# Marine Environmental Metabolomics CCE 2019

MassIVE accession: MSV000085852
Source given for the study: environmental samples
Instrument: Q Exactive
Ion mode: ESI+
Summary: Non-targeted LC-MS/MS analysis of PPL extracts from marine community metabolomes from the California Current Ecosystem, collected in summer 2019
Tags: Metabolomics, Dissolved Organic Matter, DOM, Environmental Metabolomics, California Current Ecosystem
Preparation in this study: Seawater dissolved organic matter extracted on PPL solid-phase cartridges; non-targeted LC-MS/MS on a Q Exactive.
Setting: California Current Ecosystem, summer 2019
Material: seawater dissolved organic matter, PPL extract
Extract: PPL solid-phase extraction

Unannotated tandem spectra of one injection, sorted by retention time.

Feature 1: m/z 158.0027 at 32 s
78.9976,22%
97.0080,60%
106.9922,98%
125.0026,100%

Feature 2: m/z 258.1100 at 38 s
86.0969,7%
104.1073,100%
124.9999,10%
184.0733,7%
258.1102,16%

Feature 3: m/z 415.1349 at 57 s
186.1001,23%
230.0900,16%
231.0993,6%
245.1132,100%
327.1554,10%
343.1506,8%
371.1450,7%
380.1003,7%
398.1079,7%
415.1312,88%

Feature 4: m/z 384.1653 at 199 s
285.1123,36%
303.1230,58%
321.0969,33%
321.1342,39%
331.1181,60%
349.0918,38%
349.1293,100%
366.1191,49%
367.1405,73%
384.1631,53%

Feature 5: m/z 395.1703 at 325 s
229.1223,47%
271.1330,47%
285.1488,69%
313.1436,74%
331.1548,96%
359.1493,90%
360.1508,49%
377.1594,100%
378.1594,50%
395.1737,73%

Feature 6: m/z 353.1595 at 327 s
187.1118,41%
229.1222,55%
243.1383,61%
271.1330,69%
275.1283,42%
289.1436,96%
307.1543,60%
317.1385,87%
335.1495,100%
336.1504,49%

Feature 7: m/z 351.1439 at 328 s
241.1221,49%
259.1321,46%
287.1280,80%
287.1640,40%
305.1388,53%
315.1227,49%
315.1593,42%
333.1338,78%
333.1710,54%
351.1441,100%

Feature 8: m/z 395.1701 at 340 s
243.1385,47%
271.1330,53%
285.1488,62%
313.1434,75%
331.1547,86%
349.1650,51%
359.1493,78%
360.1504,53%
377.1582,100%
395.1658,73%

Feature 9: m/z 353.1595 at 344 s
229.1225,51%
233.0807,77%
243.1377,61%
271.1329,58%
275.1278,100%
289.1435,95%
307.1543,48%
317.1382,95%
335.1493,82%
353.1566,57%

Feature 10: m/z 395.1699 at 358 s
107.0859,67%
135.0806,68%
313.1436,79%
331.1543,100%
349.1641,62%
359.1491,81%
360.1512,59%
377.1599,89%
378.1584,61%
395.1653,67%

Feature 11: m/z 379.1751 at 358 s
157.1012,28%
255.1378,32%
269.1537,33%
297.1490,47%
301.1443,29%
315.1596,61%
333.1706,39%
343.1545,48%
361.1665,74%
379.1798,100%

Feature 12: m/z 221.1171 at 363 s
85.0290,21%
95.0860,28%
121.0650,23%
137.0962,100%
161.0961,31%
163.0754,44%
175.1117,30%
179.1066,23%
203.1063,29%
221.1163,75%
